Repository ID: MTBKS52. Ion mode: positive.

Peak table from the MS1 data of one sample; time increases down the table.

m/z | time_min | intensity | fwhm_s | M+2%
791.369 | 9.27 | 1.7e1 | 5 | -
410.159 | 9.28 | 6.9e1 | 5 | -
288.280 | 9.28 | 1.8e1 | 5 | -
112.950 | 9.28 | 1.8e1 | 3 | -
466.206 | 9.29 | 7.8e1 | 7 | -
796.339 | 9.29 | 2.4e1 | 4 | -
433.231 | 9.29 | 3.6e1 | 3 | -
241.880 | 9.29 | 2.8e1 | 4 | -
389.181 | 9.30 | 4.4e1 | 6 | -
486.093 | 9.30 | 4.2e1 | 3 | -
281.099 | 9.30 | 3.2e1 | 3 | -
169.973 | 9.32 | 2.2e1 | 7 | -
154.985 | 9.34 | 2.0e1 | 3 | -
156.966 | 9.34 | 1.9e1 | 4 | -
111.515 | 9.34 | 2.6e1 | 15 | -
141.955 | 9.35 | 5.1e1 | 16 | -
130.963 | 9.36 | 6.3e1 | 27 | -
258.885 | 9.37 | 2.1e1 | 9 | -
112.955 | 9.40 | 1.9e1 | 5 | -
159.961 | 9.40 | 1.8e1 | 11 | -
141.957 | 9.40 | 5.7e1 | 4 | -
111.979 | 9.41 | 3.3e1 | 24 | -
184.977 | 9.41 | 2.5e1 | 6 | -
169.976 | 9.41 | 2.1e1 | 3 | -
186.954 | 9.44 | 6.3e1 | 23 | -
115.964 | 9.44 | 2.9e1 | 20 | -
241.877 | 9.44 | 2.6e1 | 4 | -
241.884 | 9.47 | 2.9e1 | 10 | -
258.880 | 9.47 | 2.1e1 | 4 | -
115.960 | 9.50 | 2.8e1 | 7 | -
157.999 | 9.50 | 1.9e1 | 11 | -
112.953 | 9.53 | 1.7e1 | 9 | -
143.956 | 9.58 | 2.5e1 | 4 | -
182.972 | 9.59 | 2.2e1 | 9 | -
117.951 | 9.59 | 1.9e1 | 12 | -
333.197 | 9.62 | 2.6e1 | 6 | -
241.881 | 9.63 | 2.6e1 | 6 | -
128.951 | 9.64 | 6.4e1 | 7 | -
115.962 | 9.64 | 2.9e1 | 5 | -
139.985 | 9.65 | 3.0e1 | 15 | -
111.975 | 9.66 | 2.5e1 | 6 | -
169.975 | 9.67 | 2.0e1 | 6 | -
112.956 | 9.68 | 2.4e1 | 7 | -
130.964 | 9.70 | 5.5e1 | 51 | -
186.957 | 9.71 | 6.0e1 | 6 | -
110.016 | 9.73 | 4.1e1 | 7 | -
275.195 | 9.73 | 2.1e1 | 8 | -
154.982 | 9.75 | 2.3e1 | 8 | -
141.957 | 9.76 | 5.8e1 | 21 | -
139.983 | 9.76 | 2.7e1 | 12 | -
186.952 | 9.78 | 6.5e1 | 27 | -
110.015 | 9.81 | 3.4e1 | 44 | -
154.979 | 9.81 | 2.6e1 | 3 | -
100.505 | 9.83 | 3.1e1 | 7 | -
241.878 | 9.84 | 3.2e1 | 8 | -
114.969 | 9.86 | 1.7e1 | 6 | -
110.016 | 9.89 | 3.6e1 | 9 | -
115.962 | 9.89 | 2.4e1 | 4 | -
184.984 | 9.89 | 3.0e1 | 6 | -
128.950 | 9.91 | 6.3e1 | 11 | -
415.207 | 9.92 | 4.7e1 | 4 | -
460.252 | 9.92 | 2.0e1 | 5 | -
186.955 | 9.93 | 6.4e1 | 6 | -
415.200 | 9.93 | 4.2e1 | 4 | -
446.237 | 9.94 | 3.9e1 | 5 | -
111.981 | 9.94 | 2.4e1 | 12 | -
437.188 | 9.95 | 2.5e1 | 5 | -
139.986 | 9.96 | 3.5e1 | 12 | -
171.990 | 9.99 | 1.7e1 | 4 | -
318.289 | 10.00 | 2.1e1 | 4 | -
241.884 | 10.01 | 2.4e1 | 3 | -
183.075 | 10.02 | 1.7e1 | 5 | -
113.962 | 10.03 | 7.0e1 | 24 | -
143.955 | 10.03 | 3.0e1 | 6 | -
110.014 | 10.05 | 3.6e1 | 8 | -
141.957 | 10.06 | 4.9e1 | 9 | -
318.296 | 10.07 | 3.0e1 | 12 | -
318.290 | 10.11 | 2.0e1 | 4 | -
140.991 | 10.11 | 1.8e1 | 13 | -
139.986 | 10.12 | 2.8e1 | 12 | -
112.957 | 10.15 | 1.8e1 | 5 | -
659.345 | 10.16 | 3.2e1 | 8 | -
700.353 | 10.16 | 3.1e1 | 11 | -
346.283 | 10.16 | 2.9e1 | 5 | -
497.306 | 10.16 | 2.2e1 | 3 | -
141.960 | 10.16 | 6.1e1 | 4 | -
115.962 | 10.16 | 3.3e1 | 21 | -
367.140 | 10.16 | 2.8e1 | 2 | -
731.260 | 10.16 | 2.7e1 | 3 | -
353.262 | 10.17 | 6.6e1 | 14 | -
415.201 | 10.18 | 4.4e1 | 13 | -
143.953 | 10.18 | 2.6e1 | 8 | -
699.346 | 10.19 | 6.7e1 | 3 | -
184.983 | 10.19 | 2.3e1 | 5 | -
353.257 | 10.20 | 6.8e1 | 6 | -
337.226 | 10.20 | 5.4e1 | 12 | -
141.957 | 10.21 | 4.7e1 | 3 | -
111.516 | 10.21 | 2.7e1 | 8 | -
100.505 | 10.22 | 3.8e1 | 59 | -
111.980 | 10.23 | 2.4e1 | 5 | -
437.186 | 10.23 | 1.7e1 | 3 | -
1032.497 | 10.24 | 1.8e1 | 5 | -
337.231 | 10.25 | 6.7e1 | 6 | -
381.251 | 10.26 | 3.2e1 | 4 | -
140.989 | 10.26 | 2.2e1 | 4 | -
367.135 | 10.26 | 2.1e1 | 4 | -
184.976 | 10.26 | 1.9e1 | 3 | -
113.960 | 10.27 | 5.7e1 | 6 | -
111.983 | 10.27 | 2.2e1 | 5 | -
145.933 | 10.27 | 2.2e1 | 3 | -
346.289 | 10.27 | 3.6e1 | 13 | -
139.983 | 10.28 | 3.4e1 | 7 | -
731.276 | 10.29 | 2.3e1 | 6 | -
154.979 | 10.32 | 2.2e1 | 5 | -
145.928 | 10.33 | 1.8e1 | 5 | -
354.262 | 10.33 | 1.7e1 | 3 | -
141.955 | 10.34 | 5.2e1 | 10 | -
111.980 | 10.34 | 2.7e1 | 9 | -
337.224 | 10.36 | 4.6e1 | 6 | -
139.986 | 10.36 | 3.6e1 | 8 | -
112.960 | 10.36 | 2.0e1 | 7 | -
258.880 | 10.36 | 1.7e1 | 9 | -
337.228 | 10.37 | 4.6e1 | 6 | -
241.882 | 10.37 | 3.0e1 | 5 | -
243.876 | 10.37 | 1.7e1 | 5 | -
184.976 | 10.38 | 2.3e1 | 5 | -
115.963 | 10.38 | 2.8e1 | 5 | -
154.984 | 10.39 | 1.9e1 | 4 | -
476.270 | 10.40 | 5.9e1 | 5 | -
1032.507 | 10.41 | 2.6e1 | 4 | -
113.962 | 10.42 | 6.3e1 | 44 | -
128.948 | 10.42 | 5.7e1 | 51 | -
520.275 | 10.42 | 4.5e1 | 5 | -
515.310 | 10.44 | 4.1e1 | 18 | -
660.341 | 10.44 | 2.3e1 | 5 | -
497.296 | 10.44 | 5.7e1 | 13 | -
368.138 | 10.44 | 5.0e1 | 11 | -
346.283 | 10.44 | 2.5e1 | 6 | -
706.314 | 10.45 | 3.8e1 | 8 | -
241.878 | 10.45 | 3.3e1 | 3 | -
702.349 | 10.45 | 3.0e1 | 3 | -
707.299 | 10.45 | 2.1e1 | 5 | -
729.270 | 10.45 | 1.7e1 | 3 | -
366.141 | 10.47 | 4.1e1 | 9 | -
659.348 | 10.48 | 5.3e1 | 14 | -
705.810 | 10.48 | 3.3e1 | 8 | -
381.251 | 10.48 | 3.0e1 | 3 | -
704.815 | 10.48 | 2.6e1 | 9 | -
704.300 | 10.49 | 3.9e1 | 6 | -
498.284 | 10.49 | 2.3e1 | 3 | -
368.639 | 10.49 | 1.9e1 | 12 | -
114.969 | 10.49 | 1.7e1 | 4 | -
701.344 | 10.49 | 6.3e1 | 24 | -
728.260 | 10.50 | 1.7e1 | 5 | -
111.519 | 10.51 | 2.4e1 | 7 | -
140.995 | 10.52 | 1.8e1 | 7 | -
335.250 | 10.53 | 7.4e1 | 16 | -
367.138 | 10.55 | 7.4e1 | 12 | -
286.617 | 10.56 | 2.0e1 | 4 | -
139.984 | 10.58 | 3.8e1 | 19 | -
515.315 | 10.58 | 2.6e1 | 6 | -
130.964 | 10.59 | 4.1e1 | 15 | -
241.881 | 10.59 | 2.6e1 | 5 | -
182.970 | 10.59 | 2.2e1 | 5 | -
677.351 | 10.59 | 2.0e1 | 4 | -
493.266 | 10.60 | 1.9e1 | 7 | -
540.291 | 10.60 | 5.3e1 | 10 | -
115.965 | 10.60 | 2.2e1 | 3 | -
286.610 | 10.61 | 2.5e1 | 7 | -
287.613 | 10.61 | 1.8e1 | 6 | -
617.230 | 10.64 | 3.4e1 | 5 | -
241.878 | 10.64 | 2.8e1 | 4 | -
111.978 | 10.64 | 2.5e1 | 6 | -
572.222 | 10.64 | 1.7e1 | 11 | -
705.810 | 10.64 | 1.7e1 | 3 | -
571.233 | 10.65 | 1.9e1 | 5 | -
521.272 | 10.66 | 5.4e1 | 4 | -
143.953 | 10.66 | 2.8e1 | 11 | -
184.981 | 10.66 | 2.6e1 | 14 | -
571.220 | 10.66 | 1.8e1 | 7 | -
336.248 | 10.67 | 1.9e1 | 5 | -
516.317 | 10.67 | 1.8e1 | 8 | -
492.261 | 10.70 | 5.2e1 | 11 | -
452.235 | 10.70 | 3.1e1 | 6 | -
101.066 | 10.70 | 1.8e1 | 7 | -
141.955 | 10.71 | 5.5e1 | 11 | -
478.271 | 10.71 | 2.4e1 | 6 | -
113.009 | 10.72 | 1.7e1 | 18 | -
368.137 | 10.74 | 3.3e1 | 6 | -
705.805 | 10.76 | 1.9e1 | 7 | -
571.232 | 10.76 | 1.7e1 | 6 | -
367.141 | 10.77 | 6.6e1 | 5 | -
111.981 | 10.77 | 2.0e1 | 5 | -
354.265 | 10.78 | 7.6e1 | 4 | -
335.250 | 10.78 | 5.3e1 | 9 | -
130.966 | 10.78 | 3.5e1 | 7 | -
733.276 | 10.78 | 3.0e1 | 7 | -
705.319 | 10.78 | 2.7e1 | 4 | -
477.272 | 10.79 | 7.9e1 | 4 | -
141.959 | 10.79 | 5.4e1 | 7 | -
